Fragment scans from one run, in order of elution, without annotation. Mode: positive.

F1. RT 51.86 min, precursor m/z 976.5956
m/z	norm. int.
226.1080	0.08
233.9672	0.06
493.4633	0.08
504.7174	0.06
552.3746	0.07
597.6918	0.07
602.3936	0.09
605.5193	0.12
620.4838	0.10
633.7386	0.06
634.5621	0.15
693.4528	0.12
694.8737	0.06
697.2852	0.10
720.7358	0.06
780.6010	0.14
782.8143	0.33
788.3744	0.09
794.0562	0.08
818.6229	0.13
824.4829	0.11
834.6907	0.07
838.9814	0.07
846.4841	0.06
853.8905	0.11
883.7344	0.10
902.8557	0.07
913.8146	0.11
916.5389	0.12
917.6055	0.08
918.8032	0.07
932.7747	0.12
940.9358	0.08
945.3719	0.10
958.0896	0.13
958.7441	1.00

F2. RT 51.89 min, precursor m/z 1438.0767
m/z	norm. int.
705.6727	0.03
706.5770	0.85
707.5670	0.76
708.6095	0.03
720.6168	0.13
721.6011	0.14
732.6089	0.88
733.6045	1.00
734.5482	0.04
746.7039	0.13
747.5962	0.13
791.7236	0.01
817.7386	0.01
818.6636	0.01
830.6802	0.01
889.7386	0.04
890.6951	0.05
915.6743	0.07
916.6798	0.10
917.8070	0.03
1380.1949	0.08

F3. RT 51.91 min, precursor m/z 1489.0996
m/z	norm. int.
572.6745	0.01
573.6022	0.01
696.6141	0.01
705.9457	0.06
706.6041	0.82
707.6061	0.69
708.4800	0.02
720.5804	0.13
721.6799	0.08
732.5876	0.03
733.6074	0.04
747.7302	0.02
754.6746	0.02
755.6041	0.06
756.6654	0.10
757.6822	0.06
782.6616	0.93
783.6406	1.00
784.6683	0.06
791.6301	0.01
796.7251	0.09
797.6541	0.14
889.7201	0.04
890.6986	0.04
965.7462	0.09
966.7014	0.13
967.7800	0.05
1430.2142	0.07

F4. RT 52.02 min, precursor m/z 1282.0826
m/z	norm. int.
409.6552	0.08
444.4246	0.06
497.4532	0.20
536.1168	0.15
601.2065	0.17
624.7606	0.06
636.4193	0.10
638.5091	0.06
673.0347	0.29
682.4766	0.08
701.1646	0.33
712.3345	0.16
718.7520	0.21
732.7144	0.09
733.6191	0.11
773.1417	0.11
782.7391	0.15
783.5387	0.22
784.6393	0.04
801.2667	1.00
802.4497	0.28
897.7361	0.11
905.4884	0.14
910.5420	0.06
985.7363	0.22
998.9836	0.14
1025.8922	0.07
1080.0712	0.11
1207.9949	0.15
1223.8848	0.11
1264.4418	0.16
1265.1089	0.52

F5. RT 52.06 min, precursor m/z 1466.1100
m/z	norm. int.
707.6697	0.02
708.7936	0.01
732.6239	0.66
733.6379	1.00
734.6072	0.62
735.4010	0.04
746.6901	0.08
747.6414	0.14
748.6355	0.10
759.6415	0.02
760.7274	0.02
819.8121	0.01
915.7787	0.03
916.6976	0.06
917.7434	0.04
1407.2102	0.05

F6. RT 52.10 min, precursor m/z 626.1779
m/z	norm. int.
207.0503	0.02
237.0517	1.00
311.0958	0.19
355.1008	0.02
577.0551	0.03
607.8454	0.02
609.0266	0.06

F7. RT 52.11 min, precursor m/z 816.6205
m/z	norm. int.
184.0237	0.15
185.1129	0.01
389.4578	0.02
629.5698	0.03
630.6550	0.06
631.6393	0.43
675.5751	1.00
676.3081	0.05
756.6450	0.03
757.5973	0.03
758.6309	0.73
759.5527	0.02
760.3914	0.01
798.7484	0.10

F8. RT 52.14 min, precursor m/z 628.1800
m/z	norm. int.
237.0790	1.00
238.0795	0.29
239.0756	0.44
311.0979	0.03
312.0977	0.01
313.0945	0.03
341.3054	0.01
355.0697	0.02
356.0710	0.01
357.0682	0.04

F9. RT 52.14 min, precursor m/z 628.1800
m/z	norm. int.
207.1265	0.02
237.0893	1.00
238.0694	0.35
239.0902	0.58
311.1024	0.13
312.1456	0.06
313.0996	0.14
341.3324	0.16
342.3193	0.03
356.1102	0.01
357.1397	0.02
578.5741	0.01
579.2538	0.04
596.1625	0.01
609.8093	0.02
611.0344	0.11

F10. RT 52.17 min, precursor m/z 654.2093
m/z	norm. int.
159.1920	0.19
184.0687	1.00
223.1720	0.15
237.0231	0.59
238.1197	0.09
245.0153	0.09
269.2784	0.09
289.2214	0.11
327.2538	0.13
341.4201	0.20
355.2375	0.10
387.3141	0.71
388.3391	0.17
397.3152	0.14
436.4195	0.10
469.4541	0.10
470.4698	0.09
471.4749	0.10
482.5152	0.11
493.5823	0.09
496.5077	0.16
512.5635	0.12
513.4757	0.10
551.6451	0.13
577.0828	0.11
580.2717	0.12
593.6128	0.09
594.5073	0.41
595.6173	0.25
608.6201	0.30
609.6862	0.23
610.6028	0.17
618.7654	0.10
635.5490	0.85
636.4031	0.68
637.2276	0.20

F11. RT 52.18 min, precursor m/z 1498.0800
m/z	norm. int.
420.2943	0.09
705.7195	0.05
708.6638	0.10
716.4661	0.33
732.5580	0.54
740.0316	0.04
740.7448	0.09
754.6898	0.11
756.7511	0.09
758.6920	0.33
765.8505	0.07
766.7218	1.00
780.5972	0.06
782.5199	0.11
783.7299	0.15
784.8578	0.05
840.5255	0.06
915.9132	0.05
958.8452	0.09
967.6995	0.05
1130.9495	0.13
1132.2107	0.31
1141.8745	0.04
1315.1660	0.11
1322.1133	0.05
1439.1415	0.09
1466.1542	0.08

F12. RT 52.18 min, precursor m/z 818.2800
m/z	norm. int.
183.9836	0.09
184.9123	0.01
207.1062	0.02
265.0561	0.02
267.0021	0.05
281.0155	0.36
297.0990	0.04
299.1111	0.01
341.0836	0.08
355.0262	0.32
371.0459	0.28
429.0828	0.47
445.2056	0.29
503.0822	1.00
503.7714	0.03
519.2291	0.16
611.5859	0.02
631.5704	0.01
632.6895	0.02
633.6533	0.09
649.6733	0.05
675.7147	0.03
676.5771	0.29
677.5535	0.13
725.1814	0.03
739.1693	0.02
741.0818	0.55
746.6216	0.03
753.3715	0.01
755.1484	0.29
757.5182	0.02
758.4984	0.03
759.6295	0.05
760.7455	0.02
799.5778	0.05
800.6316	0.04

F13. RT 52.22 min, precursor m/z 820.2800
m/z	norm. int.
184.0585	0.13
266.7649	0.05
280.9976	0.31
282.0416	0.11
283.0331	0.14
297.1874	0.08
341.1465	0.08
342.0793	0.06
343.1028	0.06
355.1326	0.23
356.0572	0.05
357.1004	0.21
371.1580	0.23
372.0862	0.12
373.0472	0.27
429.0632	0.34
430.0887	0.27
431.1612	0.49
445.1438	0.28
446.1855	0.10
447.0696	0.26
503.1323	0.43
504.2479	0.39
505.0887	1.00
519.1973	0.08
520.2053	0.08
521.1703	0.24
637.4156	0.07
721.7505	0.06
741.3772	0.05
742.2793	0.20
743.1930	0.99
757.1655	0.62
761.4624	0.66
801.6156	0.04
802.6055	0.11

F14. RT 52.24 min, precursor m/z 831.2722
m/z	norm. int.
95.0858	0.01
104.1067	0.02
109.1011	0.02
125.0000	0.02
146.9817	0.81
147.9842	0.02
184.0731	0.97
185.0771	0.03
203.1791	0.01
339.2886	0.06
340.2946	0.02
478.3267	0.01
489.2386	0.03
515.2542	0.02
549.4908	0.01
625.5176	0.21
626.5217	0.10
647.4994	1.00
648.5035	0.52
711.4373	0.01
771.4938	0.14
772.4957	0.07
820.8900	0.01

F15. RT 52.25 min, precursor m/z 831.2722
m/z	norm. int.
184.0239	0.03
478.3338	0.01
647.5580	0.14
648.5383	0.06
770.6343	0.04
771.5477	1.00
772.5100	0.49
773.5085	0.01
812.6357	0.03
813.5913	0.03

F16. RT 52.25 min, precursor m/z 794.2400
m/z	norm. int.
184.0496	0.24
281.0404	0.10
282.0398	0.06
283.1278	0.13
355.1726	0.06
357.1148	0.11
359.0643	0.07
371.1595	0.05
373.1256	0.13
374.1135	0.05
429.0948	0.05
430.1035	0.08
431.0719	0.19
432.1414	0.12
433.1887	0.09
445.2084	0.05
446.2321	0.05
447.1498	0.10
448.1092	0.06
449.2235	0.08
504.1371	0.13
505.1583	0.37
506.1295	0.22
507.1328	0.35
521.1808	0.07
523.2455	0.06
650.7290	0.06
651.7340	0.07
652.5887	0.26
653.6060	0.17
734.6105	0.05
743.1587	0.05
744.3643	0.21
745.2056	1.00
759.2623	0.45
776.5975	0.05

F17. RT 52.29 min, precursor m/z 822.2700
m/z	norm. int.
184.0506	0.37
283.0364	0.07
357.1813	0.09
430.1402	0.07
431.1901	0.11
432.1685	0.10
433.1997	0.07
447.1176	0.10
449.2946	0.06
504.1724	0.09
505.2717	0.16
506.2661	0.23
507.2759	0.22
521.3198	0.07
578.2595	0.06
620.4495	0.08
638.5951	0.17
639.5305	0.09
650.6104	0.06
666.5709	0.05
681.6189	0.12
744.5559	0.12
745.3033	0.29
748.7969	0.06
759.1766	0.18
761.5981	0.06
762.5208	1.00
763.5818	0.56
764.6196	0.09
778.6281	0.07
790.6508	0.06
803.5758	0.37
804.5662	0.92
805.7634	0.08
811.0109	0.05
813.7898	0.10

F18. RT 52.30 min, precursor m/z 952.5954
m/z	norm. int.
276.1130	0.08
283.3060	0.07
353.0753	0.07
354.1486	0.11
400.0535	0.08
424.2012	0.09
501.4474	0.12
502.4170	0.06
616.1155	0.11
638.3521	0.07
648.4564	0.06
653.2462	0.07
676.3562	0.09
696.6017	0.06
708.4526	0.09
722.3927	0.13
750.4285	0.07
757.6621	0.10
758.5939	0.10
780.8868	0.13
782.6669	0.10
811.6106	0.09
812.5995	0.07
832.6124	0.13
838.7601	0.11
842.6901	0.06
876.5371	0.06
878.7524	0.07
892.4728	0.06
893.6677	0.19
904.5618	0.15
907.4236	0.12
916.5732	0.16
920.2000	0.08
920.8231	0.19
934.6654	1.00

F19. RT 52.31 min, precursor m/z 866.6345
m/z	norm. int.
184.0960	0.14
478.5161	0.06
490.5955	0.03
564.2675	0.03
650.5786	0.08
653.7253	0.04
662.5919	0.03
680.6697	0.10
681.7073	1.00
682.7001	0.04
683.6663	0.08
690.6241	0.07
697.7388	0.03
708.6157	0.03
723.0054	0.05
725.7157	0.20
745.1622	0.03
754.9698	0.06
781.5784	0.10
782.6047	0.04
784.6379	0.08
788.8160	0.04
789.6194	0.03
790.6504	0.06
792.7213	0.05
803.6477	0.03
806.8593	0.13
807.8611	0.28
808.7291	0.27
822.5892	0.04
823.6674	0.03
830.7473	0.04
831.8523	0.06
848.6049	0.51
849.5085	0.09
850.4363	0.03

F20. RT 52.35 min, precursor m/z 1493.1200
m/z	norm. int.
496.3212	0.01
732.5930	0.37
733.5900	0.86
734.5840	0.92
735.6001	0.45
736.6346	0.01
746.6644	0.04
747.6631	0.12
748.6451	0.11
749.7142	0.08
758.6122	0.45
759.6090	1.00
760.6169	0.90
761.6212	0.40
772.6635	0.09
773.7116	0.13
774.6185	0.14
775.6458	0.05
819.6875	0.01
844.7208	0.02
845.7539	0.01
858.6222	0.01
883.6750	0.02
915.6086	0.03
916.7251	0.06
917.6827	0.05
918.7279	0.04
941.7046	0.02
942.7234	0.06
943.7201	0.07
944.7682	0.02
1433.1782	0.02
1434.1754	0.14

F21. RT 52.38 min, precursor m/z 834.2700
m/z	norm. int.
183.9774	1.00
185.0572	0.11
206.9536	0.23
207.9416	0.06
269.0591	0.02
281.0318	0.01
282.0427	0.01
341.3268	0.02
355.0300	0.03
356.1845	0.01
357.1261	0.02
371.2668	0.02
446.2806	0.02
501.9976	0.01
505.3036	0.01
523.4750	0.02
551.4083	0.01
627.5975	0.17
628.6758	0.12
649.4785	0.27
650.4746	0.01
651.5327	0.01
681.8246	0.02
699.5310	0.01
702.5732	0.02
740.6993	0.03
747.5743	0.03
761.8197	0.01
773.6270	0.04
774.5831	0.17
775.5592	0.04
789.6515	0.01
797.5776	0.01
815.7043	0.08
816.7056	0.09
817.6935	0.01

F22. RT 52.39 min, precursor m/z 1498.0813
m/z	norm. int.
597.6099	0.10
621.8167	0.11
662.3903	0.10
683.2902	0.07
712.5118	0.03
717.5986	0.04
718.7222	0.56
732.8071	0.17
733.6359	0.13
734.5397	0.10
740.6075	0.10
742.6646	1.00
746.3276	0.02
754.9590	0.04
756.7157	0.14
758.7083	0.20
759.6215	0.39
760.7081	0.07
766.8341	0.19
767.6511	0.02
768.6485	0.30
772.6341	0.23
774.8032	0.06
780.7477	0.63
782.5233	0.34
783.5918	0.11
797.8850	0.06
809.9506	0.13
941.7178	0.04
943.5619	0.12
960.2644	0.07
966.0063	0.22
966.8394	0.33
1121.8529	0.17
1296.5044	0.10

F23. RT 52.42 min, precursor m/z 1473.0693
m/z	norm. int.
599.5156	0.15
624.5356	0.15
666.5862	0.29
695.4906	0.12
712.4217	0.23
714.6044	0.04
716.0148	0.32
716.6786	0.35
720.8198	0.06
729.2966	0.05
730.6840	0.24
732.6725	0.21
733.6595	0.06
742.7607	1.00
750.6154	0.18
754.5975	0.24
755.7760	0.06
756.3802	0.07
758.6799	0.45
759.6372	0.12
760.8247	0.06
768.6869	0.03
770.4459	0.09
775.0018	0.15
782.4750	0.05
784.5884	0.15
795.6157	0.18
804.6853	0.11
808.6992	0.23
873.6152	0.05
875.5370	0.08
943.7529	0.09
1291.2041	0.37
1350.2872	0.15
1415.1912	0.81
1456.0615	0.21

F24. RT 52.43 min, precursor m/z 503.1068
m/z	norm. int.
116.0429	0.03
124.9997	0.03
147.0656	0.10
149.0448	1.00
163.0153	0.05
167.0553	0.18
181.0247	0.03
184.0734	0.05
221.0841	0.22
225.0401	0.02
230.1532	0.02
239.0949	0.09
264.2687	0.08
281.0512	0.65
299.0617	0.79
326.9654	0.11
341.0181	0.14
344.9761	0.44
359.0280	0.21
415.0364	0.38
443.2546	0.15
443.6666	0.02
444.2599	0.05

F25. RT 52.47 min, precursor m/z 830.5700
m/z	norm. int.
184.0506	0.01
647.5189	0.16
648.5115	0.02
758.7020	0.01
771.4906	1.00
772.5034	0.17
812.7571	0.01

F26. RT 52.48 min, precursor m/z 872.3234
m/z	norm. int.
183.9751	0.79
479.3528	0.09
503.3495	0.14
504.3724	0.12
568.2924	0.08
578.5193	0.09
592.4004	0.09
607.1595	0.07
614.0999	0.07
615.2824	0.17
616.3334	0.21
617.1967	0.08
632.3824	0.10
633.6602	0.08
688.6250	0.49
690.6942	0.23
699.1508	0.07
706.5839	0.08
716.5121	0.08
732.4442	0.10
742.4648	0.10
754.5962	0.12
758.6027	0.09
783.6550	0.10
784.4645	0.10
786.5858	0.08
812.4570	0.47
813.5436	0.90
814.6986	0.97
815.6892	0.07
818.8458	0.11
837.3730	0.27
838.1506	0.08
854.9907	0.37
855.6686	1.00
856.5977	0.08

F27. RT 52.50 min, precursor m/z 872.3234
m/z	norm. int.
184.0241	0.43
184.9972	0.04
297.0590	0.08
478.3881	0.13
479.5665	0.05
502.3677	0.21
503.4288	0.19
575.5994	0.05
576.7009	0.09
588.3149	0.05
591.3804	0.06
592.3405	0.07
615.3612	0.24
616.4872	0.15
631.5785	0.06
634.2080	0.04
671.4354	0.04
687.7074	0.45
688.7015	0.07
689.6052	0.07
754.6456	0.06
774.6882	0.12
783.6593	0.04
785.5480	0.05
798.6176	0.04
811.5488	0.42
812.5970	1.00
813.5817	0.28
814.4655	0.10
815.3120	0.04
826.7661	0.06
828.9620	0.04
836.6094	0.11
853.6870	0.16
854.6890	0.79
855.6029	0.12

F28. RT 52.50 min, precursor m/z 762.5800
m/z	norm. int.
104.1069	0.01
120.9661	0.10
124.9997	0.04
164.0082	0.15
184.0731	1.00
185.0768	0.30
186.0775	0.30
187.0809	0.06
313.2736	0.05
415.2229	0.01
463.2212	0.02
599.5027	0.08
621.4849	0.32
639.4951	0.01
719.4625	0.03

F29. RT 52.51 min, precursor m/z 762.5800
m/z	norm. int.
163.9477	0.01
183.9586	0.58
184.9828	0.20
185.9862	0.22
186.9649	0.04
506.2079	0.02
621.5093	1.00
622.4004	0.02
639.5956	0.06
702.6021	0.01
703.5072	0.04
719.4537	0.99
720.3258	0.02
744.6249	0.04

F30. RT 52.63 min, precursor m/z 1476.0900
m/z	norm. int.
496.4810	0.10
573.6384	0.05
717.8201	0.38
718.7003	0.50
731.4667	0.06
732.6677	0.17
742.6917	0.29
743.7771	0.25
748.6979	0.07
755.7867	0.31
757.7144	0.11
758.6725	1.00
759.5776	0.57
760.6716	0.42
768.4541	0.08
770.6893	0.05
772.7106	0.09
773.6667	0.14
782.1989	0.05
784.6920	0.12
843.8329	0.07
866.3611	0.06
875.6183	0.20
882.9286	0.06
900.5505	0.18
901.6284	0.09
923.9080	0.15
927.8055	0.08
935.7411	0.13
937.7755	0.06
941.8115	0.66
942.8046	0.95
1034.7657	0.09
1417.3474	0.31
1433.5885	0.12
1458.3376	0.17

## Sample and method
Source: Mus musculus
Instrument: LTQ Orbitrap Velos
Preparation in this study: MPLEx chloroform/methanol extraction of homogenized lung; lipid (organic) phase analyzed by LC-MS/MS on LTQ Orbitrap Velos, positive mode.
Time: 2 days
Material: lung
Method: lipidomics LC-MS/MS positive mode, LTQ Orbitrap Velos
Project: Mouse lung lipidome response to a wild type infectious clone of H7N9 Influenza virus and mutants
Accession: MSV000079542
